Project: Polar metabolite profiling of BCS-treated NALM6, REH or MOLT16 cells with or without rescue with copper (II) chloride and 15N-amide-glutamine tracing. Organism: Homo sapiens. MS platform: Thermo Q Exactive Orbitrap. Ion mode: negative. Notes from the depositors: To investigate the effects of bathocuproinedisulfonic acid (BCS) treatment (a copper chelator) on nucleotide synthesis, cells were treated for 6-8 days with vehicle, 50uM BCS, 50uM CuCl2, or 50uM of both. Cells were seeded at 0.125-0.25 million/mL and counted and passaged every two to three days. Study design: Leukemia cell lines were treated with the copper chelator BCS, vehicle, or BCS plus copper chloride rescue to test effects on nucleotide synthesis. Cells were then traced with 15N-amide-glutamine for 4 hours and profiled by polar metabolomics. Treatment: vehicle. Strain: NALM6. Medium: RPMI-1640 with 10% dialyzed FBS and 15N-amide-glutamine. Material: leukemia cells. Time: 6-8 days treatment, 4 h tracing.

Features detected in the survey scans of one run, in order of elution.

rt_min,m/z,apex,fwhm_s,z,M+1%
6.04,198.987,6.9e5,6,-,-
6.04,260.093,4.6e5,4,-,-
6.06,394.931,2.6e6,3,-,-
6.06,594.979,2.1e6,9,-,-
6.06,395.941,1.3e6,3,-,-
6.06,244.008,4.0e5,7,-,-
6.07,108.005,1.6e6,10,-,-
6.07,217.983,5.8e5,6,-,-
6.09,257.960,1.4e6,13,-,-
6.09,199.992,9.6e5,15,-,-
6.09,230.010,9.0e5,16,-,-
6.09,228.008,5.9e5,6,-,-
6.09,258.020,4.5e5,4,-,-
6.11,353.008,5.1e5,30,-,-
6.12,395.179,2.2e6,9,-,-
6.12,307.004,1.8e6,10,-,-
6.12,395.995,1.6e6,20,-,-
6.12,395.015,1.5e6,6,-,-
6.12,336.021,1.3e6,4,-,-
6.12,139.025,1.1e6,19,-,-
6.12,151.995,9.1e5,15,-,-
6.12,270.043,8.0e5,6,-,-
6.12,277.009,5.4e5,4,-,-
6.12,230.996,4.5e5,10,-,-
6.12,122.004,4.3e5,7,-,-
6.12,259.873,3.2e5,6,-,-
6.14,321.985,1.9e6,6,-,-
6.14,306.967,1.8e6,7,-,-
6.14,277.990,1.7e6,4,-,-
6.14,258.088,1.4e6,10,-,-
6.14,395.941,1.3e6,4,-,-
6.14,245.016,1.3e6,7,-,-
6.14,762.980,1.0e6,9,-,-
6.14,292.965,9.0e5,12,-,-
6.14,228.952,6.6e5,15,-,-
6.14,307.127,6.4e5,13,-,-
6.14,157.013,5.9e5,9,-,-
6.14,242.177,4.6e5,6,-,-
6.14,258.016,4.3e5,5,-,-
6.16,594.979,2.5e6,6,-,-
6.16,395.168,1.7e6,9,-,-
6.16,390.038,1.1e6,5,-,-
6.16,593.982,7.4e5,6,-,-
6.16,286.972,4.5e5,4,-,-
6.17,145.016,1.2e6,9,-,-
6.17,257.939,5.9e5,14,-,-
6.17,396.935,4.9e5,19,-,-
6.17,258.028,3.9e5,4,-,-
6.17,200.986,3.9e5,6,-,-
6.19,259.971,9.7e5,10,-,-
6.19,154.997,7.9e5,6,-,-
6.19,207.983,5.0e5,7,-,-
6.21,85.030,2.3e6,20,-,-
6.21,307.004,8.4e5,5,-,-
6.21,83.014,8.3e5,26,-,-
6.21,184.024,4.1e5,7,-,-
6.24,175.487,1.0e6,9,-,-
6.24,101.025,9.5e5,16,-,-
6.24,273.006,6.8e5,20,-,-
6.24,200.014,6.7e5,13,-,-
6.24,154.059,6.6e5,13,-,-
6.24,128.037,6.3e5,9,-,-
6.24,139.031,4.5e5,10,-,-
6.24,233.987,3.6e5,9,-,-
6.24,294.994,3.4e5,9,-,-
6.24,259.096,3.4e5,4,-,-
6.26,257.875,1.6e6,4,-,-
6.26,394.763,1.2e6,9,-,-
6.26,347.026,7.7e5,19,-,-
6.26,395.179,1.3e6,4,-,-
6.26,108.005,8.1e5,9,-,-
6.26,257.955,7.7e5,4,-,-
6.26,82.996,5.2e5,13,-,-
6.26,165.042,4.5e5,18,-,-
6.26,369.014,3.1e5,6,-,-
6.29,257.872,2.2e6,18,1,16
6.29,102.020,2.0e6,20,-,-
6.29,115.005,4.5e5,7,-,-
6.29,189.980,3.3e5,6,-,-
6.31,394.750,1.0e6,9,-,-
6.31,310.978,1.9e5,6,-,-
6.31,395.173,2.0e6,10,-,-
6.31,378.970,7.4e5,8,-,-
6.31,392.037,5.9e5,6,-,-
6.31,394.886,5.0e5,5,-,-
6.31,123.010,4.9e5,7,-,-
6.31,795.936,4.8e5,7,-,-
6.33,595.983,3.9e5,13,-,-
6.34,153.990,6.0e5,22,-,-
6.34,203.084,5.1e5,7,-,-
6.34,228.009,4.0e5,4,-,-
6.34,138.944,3.4e5,7,-,-
6.34,242.177,3.1e5,21,-,-
6.36,258.092,2.4e6,11,-,-
6.36,188.985,7.9e5,23,-,-
6.36,198.003,7.3e5,20,-,-
6.36,212.019,6.4e5,10,-,-
6.36,154.016,5.8e5,9,-,-
6.36,230.996,5.8e5,6,-,-
6.36,228.997,5.7e5,6,-,-
6.36,259.963,5.6e5,6,-,-
6.36,306.842,4.5e5,12,-,-
6.36,130.016,4.2e5,6,-,-
6.36,305.979,4.2e5,19,-,-
6.36,241.975,3.8e5,11,-,-
6.36,259.872,2.8e5,7,-,-
6.38,409.044,1.6e6,4,-,-
6.38,277.996,1.0e6,6,-,-
6.38,261.975,7.2e5,8,-,-
6.38,235.978,3.8e5,15,-,-
6.38,261.223,2.6e5,9,-,-
6.38,87.997,1.3e6,10,-,-
6.38,207.983,5.0e5,12,-,-
6.41,258.004,9.3e5,6,-,-
6.41,395.015,7.7e5,9,-,-
6.41,395.047,6.3e5,3,-,-
6.41,139.999,5.8e5,13,-,-
6.41,214.996,5.5e5,9,-,-
6.41,122.026,5.2e5,6,-,-
6.41,555.020,4.5e5,4,-,-
6.41,202.988,3.9e5,13,-,-
6.41,309.994,3.8e5,6,-,-
6.41,247.978,3.5e5,6,-,-
6.43,121.031,7.0e5,25,-,-
6.43,184.024,4.9e5,7,-,-
6.46,94.996,6.4e5,6,-,-
6.46,243.991,4.7e5,4,-,-
6.46,151.995,4.3e5,13,-,-
6.46,241.975,2.9e5,6,-,-
6.46,258.876,2.2e5,4,-,-
6.48,153.994,2.3e6,6,-,-
6.48,258.094,1.7e6,11,-,-
6.48,175.026,5.2e5,13,-,-
6.48,200.014,5.0e5,7,-,-
6.48,139.031,2.8e5,6,-,-
6.51,395.178,2.3e6,8,1,19
6.51,394.759,2.2e6,9,1,21
6.51,594.979,1.6e6,6,-,-
6.51,321.985,1.4e6,3,-,-
6.51,152.986,1.3e6,9,-,-
6.51,394.923,1.3e6,15,-,-
6.51,395.995,1.3e6,15,-,-
6.51,395.941,1.2e6,10,-,-
6.51,307.004,1.1e6,6,-,-
6.51,126.988,8.8e5,44,-,-
6.51,306.971,8.7e5,5,-,-
6.51,395.023,8.1e5,9,-,-
6.51,154.998,7.4e5,16,-,-
6.51,625.950,6.6e5,21,-,-
6.51,392.037,5.6e5,3,-,-
6.51,154.049,4.3e5,7,-,-
6.51,294.994,4.1e5,7,-,-
6.51,408.048,3.1e5,7,-,-
6.51,78.906,3.1e5,9,-,-
6.53,310.978,3.6e5,15,-,-
6.53,395.015,6.3e5,4,-,-
6.53,94.996,5.8e5,6,-,-
6.53,83.025,5.0e5,9,-,-
6.53,229.993,3.8e5,3,-,-
6.53,259.873,2.8e5,7,-,-
6.56,395.173,2.4e6,11,1,17
6.56,152.987,1.1e6,7,-,-
6.56,795.936,7.0e5,9,-,-
6.56,259.970,6.3e5,9,-,-
6.56,395.037,4.9e5,6,-,-
6.56,206.991,4.3e5,7,-,-
6.56,319.003,4.0e5,12,-,-
6.56,214.996,4.0e5,7,-,-
6.56,289.038,3.4e5,6,-,-
6.56,588.994,3.1e5,11,-,-
6.58,153.994,2.0e6,10,-,-
6.60,258.089,1.1e6,6,-,-
6.60,555.021,3.8e5,7,-,-
6.60,212.019,3.4e5,16,-,-
6.62,395.167,8.1e5,8,-,-
6.62,293.176,3.2e5,8,-,-
6.63,124.988,5.1e5,4,-,-
6.63,205.975,3.6e5,7,-,-
6.65,257.964,8.9e5,10,-,-
6.65,257.876,7.5e5,6,-,-
6.68,83.025,4.4e5,69,-,-
6.68,257.960,4.0e5,3,-,-
6.68,260.970,2.0e5,15,-,-
6.68,139.031,2.0e5,6,-,-
6.70,394.752,1.4e6,6,-,-
6.70,87.997,6.4e5,7,-,-
6.70,776.959,4.2e5,16,-,-
6.70,94.996,3.4e5,7,-,-
6.70,101.061,3.2e5,6,-,-
6.70,196.042,2.9e5,6,-,-
6.70,394.892,2.3e5,7,-,-
6.70,305.979,1.7e5,3,-,-
6.72,306.841,2.5e5,6,-,-
6.73,257.870,6.9e5,6,-,-
6.73,108.005,5.0e5,6,-,-
6.73,122.026,3.8e5,22,-,-
6.73,153.990,3.8e5,6,-,-
6.73,165.042,3.4e5,9,-,-
6.73,130.016,3.0e5,7,-,-
6.73,139.999,2.8e5,15,-,-
6.73,171.140,2.7e5,108,-,-
6.73,246.006,1.3e5,6,-,-
6.75,277.944,2.0e5,6,-,-
6.75,306.967,9.6e5,7,-,-
6.75,321.985,6.6e5,6,-,-
6.75,625.950,6.2e5,6,-,-
6.75,390.038,3.6e5,12,-,-
6.75,154.997,3.5e5,9,-,-
6.75,396.934,3.3e5,10,-,-
6.75,349.015,2.5e5,40,-,-
6.75,258.004,2.1e5,7,-,-
6.75,228.008,1.7e5,9,-,-
6.75,226.019,1.4e5,10,-,-
6.77,395.946,5.9e5,9,-,-
6.77,395.015,5.6e5,15,-,-
6.77,243.991,3.5e5,12,-,-
6.77,588.993,1.5e5,4,-,-
6.78,217.021,1.2e6,12,-,-
6.78,394.763,1.2e6,3,1,26
6.78,277.009,9.4e5,7,-,-
6.78,307.004,9.3e5,11,-,-
6.78,152.986,7.6e5,16,-,-
6.78,262.989,7.5e5,3,-,-
6.78,307.001,4.6e5,6,-,-
6.78,286.920,4.4e5,6,-,-
6.78,294.994,4.1e5,6,-,-
6.78,244.008,3.5e5,4,-,-
6.78,154.049,3.2e5,9,-,-
6.78,593.982,2.4e5,6,-,-
6.78,76.748,2.3e5,7,-,-
6.78,175.487,2.2e5,9,-,-
6.78,395.054,2.1e5,8,-,-
6.78,428.933,1.9e5,7,-,-
6.80,123.010,3.0e5,7,-,-
6.80,372.959,2.6e5,11,-,-
6.80,417.951,1.9e5,7,-,-
6.82,257.874,4.4e5,10,-,-
6.83,201.003,2.9e5,7,-,-
6.83,352.982,2.4e5,14,-,-
6.83,199.992,1.8e5,6,-,-
6.83,84.332,1.7e5,6,-,-
6.83,233.977,1.6e5,6,-,-
6.85,812.921,2.1e6,35,1,35
6.85,394.758,1.4e6,5,1,18
6.85,87.997,7.4e5,6,-,-
6.85,316.040,4.0e5,5,-,-
6.85,258.000,3.5e5,3,-,-
6.85,258.089,2.8e5,5,-,-
6.85,215.996,2.7e5,6,-,-
6.85,151.995,2.6e5,9,-,-
6.85,261.011,2.1e5,7,-,-
6.85,472.944,1.9e5,12,-,-
6.85,395.046,1.6e5,9,-,-
6.87,394.764,5.1e5,6,-,-
6.87,394.879,1.9e5,9,-,-
6.87,307.127,1.4e5,3,-,-
6.87,258.024,1.3e5,7,-,-
6.90,795.936,2.3e5,12,-,-
6.90,424.581,1.9e5,12,-,-
6.92,814.919,4.5e5,16,1,41
6.92,828.894,2.5e5,9,-,-
6.92,227.203,1.8e5,3,-,-
6.92,88.107,1.5e5,10,-,-
6.95,106.042,4.7e5,6,-,-
6.95,761.967,3.2e5,25,-,-
6.95,213.080,1.6e5,9,-,-
6.95,94.996,1.3e5,10,-,-
6.97,584.977,6.8e5,17,-,-
6.97,394.750,3.9e5,8,-,-
6.97,307.004,2.1e5,3,-,-
6.97,307.129,1.5e5,7,-,-
6.97,197.978,1.4e5,9,-,-
6.97,153.990,1.3e5,9,-,-
6.97,343.968,1.3e5,6,-,-
7.00,246.024,3.2e5,28,-,-
7.00,834.903,3.0e5,15,-,-
7.00,108.005,2.3e5,7,-,-
7.00,137.106,1.7e5,22,-,-
7.00,306.967,1.6e5,4,-,-
7.02,245.016,1.7e6,24,-,-
7.02,781.951,1.4e5,16,-,-
7.05,87.045,2.3e5,56,-,-
7.05,395.180,1.9e5,3,-,-
7.07,122.026,2.3e5,7,-,-
7.07,106.997,1.9e5,6,-,-
7.10,363.997,2.6e6,33,-,-
7.10,726.995,1.0e6,16,1,35
7.10,780.948,3.6e5,19,-,-
7.10,538.014,1.3e5,16,-,-
7.12,608.975,1.7e5,18,-,-
7.12,384.975,3.1e5,14,-,-
7.12,226.997,2.2e5,12,-,-
7.14,394.765,1.3e5,6,-,-
7.15,553.005,5.3e5,15,1,19
7.15,537.011,4.3e5,18,-,-
7.15,115.042,3.3e5,99,-,-
7.15,347.027,1.9e5,15,-,-
7.17,116.073,9.5e5,22,-,-
7.17,112.990,6.0e5,7,-,-
7.17,141.019,2.2e5,18,-,-
7.17,172.959,1.6e5,4,-,-
7.19,527.026,1.4e5,9,-,-
7.19,458.904,1.3e5,18,-,-
7.19,355.053,2.2e6,6,1,15
7.19,337.042,7.1e5,7,1,9
7.19,382.966,5.3e5,16,1,22
7.19,201.027,3.4e5,21,-,-
7.19,101.061,2.3e5,66,-,-
7.19,261.043,2.2e5,7,-,-
7.19,307.048,2.1e5,5,-,-
7.21,335.044,3.1e5,6,-,-
7.22,121.031,9.3e5,98,-,-
7.22,365.036,9.1e5,11,1,16
7.22,122.087,7.8e5,22,-,-
7.22,143.109,6.7e5,106,-,-
7.22,122.026,2.0e5,6,-,-
7.22,100.004,1.4e5,10,-,-
7.24,386.973,4.0e5,7,1,13
7.24,124.000,1.9e6,6,-,-
7.24,363.039,1.6e6,10,-,-
7.24,323.063,1.5e6,12,1,16
7.24,247.027,1.3e6,5,1,6
7.24,555.021,1.2e6,21,1,22
7.24,207.052,8.6e5,10,-,-
7.24,117.021,7.5e5,27,-,-
7.24,142.016,5.7e5,10,-,-
7.24,728.992,5.6e5,9,1,36
7.24,172.027,5.2e5,12,-,-
7.24,378.989,5.1e5,9,1,17
7.24,134.051,5.0e5,10,-,-
7.24,362.043,4.6e5,10,-,-
7.24,291.009,3.8e5,8,-,-
7.24,291.036,3.8e5,11,-,-
7.24,189.005,3.1e5,16,-,-
7.24,246.031,2.9e5,5,-,-
7.24,291.054,2.6e5,6,-,-
7.24,232.007,2.4e5,11,-,-
7.24,215.068,2.2e5,10,-,-
7.24,292.012,2.0e5,9,-,-
7.24,259.130,1.9e5,10,-,-
7.24,425.990,1.9e5,6,-,-
7.24,221.031,1.9e5,10,-,-
7.24,137.037,1.8e5,55,-,-
7.24,338.074,1.6e5,9,-,-
7.24,108.005,1.5e5,7,-,-
7.24,319.049,1.4e5,10,-,-
7.24,368.983,1.4e5,9,-,-
7.24,783.951,1.3e5,7,-,-
7.24,169.016,1.3e5,26,-,-
7.26,321.002,2.6e6,9,-,-
7.26,254.016,6.9e5,14,-,-
7.26,235.047,3.5e5,9,-,-
7.26,288.976,3.2e5,9,-,-
7.26,247.047,2.9e5,11,-,-
7.26,351.960,1.8e5,6,-,-
7.27,230.011,2.5e6,10,-,-
7.27,119.037,2.1e6,10,1,5
7.27,121.001,1.8e6,12,-,-
7.27,335.063,1.4e6,10,-,-
7.27,165.998,1.3e6,12,1,9
7.27,87.009,1.2e6,21,-,-
7.27,217.036,7.3e5,10,-,-
7.27,140.001,6.9e5,12,-,-
7.27,158.016,6.6e5,7,-,-
7.27,197.032,5.5e5,10,-,-
7.27,120.072,5.3e5,19,-,-
7.27,203.021,4.5e5,9,-,-
7.27,203.038,4.3e5,6,-,-
7.27,116.037,4.0e5,10,-,-
7.27,249.062,3.5e5,11,-,-
7.27,752.972,3.3e5,6,-,-
7.27,141.021,3.1e5,10,-,-
7.27,193.036,3.0e5,10,-,-
7.27,774.960,2.7e5,6,-,-
7.27,187.026,2.7e5,10,-,-
7.27,192.053,2.6e5,9,-,-
7.27,274.025,2.4e5,11,-,-
7.27,202.037,2.1e5,13,-,-
7.27,236.006,2.0e5,9,-,-
7.27,73.030,1.9e5,80,-,-
7.27,91.250,1.8e5,9,-,-
7.27,155.048,1.6e5,10,-,-
7.27,750.974,1.6e5,6,-,-
7.27,244.008,1.5e5,10,-,-
7.27,185.988,1.3e5,9,-,-
7.27,240.013,1.3e5,8,-,-
7.27,131.037,1.3e5,7,-,-
7.29,333.047,4.3e5,9,1,32
7.29,256.047,4.3e5,10,-,-
7.29,231.052,3.4e5,14,-,-
7.29,381.032,2.2e5,10,-,-
7.29,579.001,1.8e5,11,1,45
7.29,353.074,1.5e5,9,-,-
7.29,124.000,2.1e6,9,-,-
7.29,304.068,1.6e6,10,1,15
7.29,241.021,1.1e6,10,1,15
7.29,150.003,7.9e5,10,-,-
7.29,71.014,6.6e5,26,-,-
7.29,287.042,4.3e5,12,-,-
7.29,133.016,4.2e5,13,-,-
